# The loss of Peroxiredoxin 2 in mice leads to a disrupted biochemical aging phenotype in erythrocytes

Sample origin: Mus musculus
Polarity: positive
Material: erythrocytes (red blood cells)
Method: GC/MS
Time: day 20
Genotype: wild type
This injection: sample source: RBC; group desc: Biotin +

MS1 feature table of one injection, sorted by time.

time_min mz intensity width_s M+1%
4.31 205.9 9.5e4 2 -
4.32 96.2 7.1e4 1 -
4.33 151.1 9.0e4 2 -
4.33 128.1 8.6e4 1 -
4.33 70.1 2.1e5 2 -
4.33 56.1 1.6e5 1 -
4.33 172.9 1.3e5 1 -
4.34 170.1 6.9e4 4 -
4.35 143.1 6.8e4 3 -
4.36 65.2 2.7e5 1 -
4.36 218.7 2.5e5 2 -
4.36 86.2 1.5e5 2 -
4.36 151.1 1.0e5 1 -
4.36 78.1 7.4e4 2 -
4.36 102.0 2.7e5 2 -
4.36 52.1 2.7e5 1 -
4.36 57.0 2.6e5 1 -
4.36 120.0 2.1e5 2 -
4.36 128.9 2.0e5 1 -
4.36 88.9 1.9e5 1 -
4.36 60.1 1.9e5 1 -
4.36 103.0 1.7e5 1 -
4.36 206.3 1.4e5 3 -
4.36 203.2 1.3e5 1 -
4.36 52.9 1.2e5 1 -
4.36 67.5 1.2e5 2 -
4.36 105.0 1.0e5 1 -
4.36 114.3 9.8e4 1 -
4.36 85.1 9.2e4 2 -
4.36 94.1 9.0e4 1 -
4.36 98.9 7.7e4 1 -
4.36 50.3 7.3e4 2 -
4.36 80.4 7.2e4 2 -
4.36 113.3 6.8e4 2 -
4.36 103.8 6.7e4 1 -
4.36 132.1 2.3e5 2 -
4.36 104.1 7.9e4 2 -
4.38 69.3 1.0e5 3 -
4.40 190.2 7.4e4 3 -
4.40 145.8 7.3e4 2 -
